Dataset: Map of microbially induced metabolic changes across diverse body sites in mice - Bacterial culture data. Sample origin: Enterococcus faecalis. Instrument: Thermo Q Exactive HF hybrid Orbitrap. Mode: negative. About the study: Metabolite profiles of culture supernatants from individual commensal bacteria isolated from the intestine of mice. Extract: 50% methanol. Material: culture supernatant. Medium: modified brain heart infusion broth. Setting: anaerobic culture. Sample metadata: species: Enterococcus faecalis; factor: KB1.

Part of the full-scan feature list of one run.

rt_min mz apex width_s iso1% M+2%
6.70 240.792 2.1e4 7 - -
6.70 242.789 2.1e4 10 - -
6.70 506.624 1.9e4 10 - -
6.70 138.860 1.8e4 9 - -
6.70 184.831 1.7e4 9 - -
6.70 582.554 1.3e4 7 - -
6.70 608.510 1.2e4 4 - -
6.70 252.879 1.2e4 5 - -
6.70 177.859 1.2e4 7 - -
6.70 338.710 1.2e4 7 - -
6.70 213.870 1.1e4 8 - -
6.70 203.889 1.1e4 4 - -
6.70 323.072 1.0e4 5 - -
6.72 214.835 7.1e4 9 - -
6.72 346.726 7.0e4 9 - -
6.72 520.601 5.3e4 9 - -
6.72 437.988 4.9e4 9 - -
6.72 516.607 4.8e4 9 - -
6.72 504.627 4.5e4 10 - -
6.72 576.563 4.3e4 9 - -
6.72 221.902 4.2e4 10 - -
6.72 574.566 3.5e4 9 - -
6.72 440.678 3.0e4 9 - -
6.72 220.797 2.6e4 8 - -
6.72 553.905 2.3e4 9 - -
6.72 230.809 2.1e4 8 - -
6.72 634.521 1.8e4 9 - -
6.72 159.844 1.3e4 9 - -
6.72 323.075 1.2e4 9 - -
6.72 652.492 1.1e4 9 - -
6.73 380.030 5.9e4 12 - -
6.73 112.897 4.9e4 9 - -
6.73 274.791 4.0e4 9 - -
6.73 580.557 2.7e4 9 - -
6.73 119.946 2.3e4 14 - -
6.73 92.922 1.7e4 4 - -
6.73 92.935 1.7e4 4 - -
6.73 94.918 1.3e4 5 - -
6.73 394.007 1.3e4 11 - -
6.73 551.908 1.3e4 5 - -
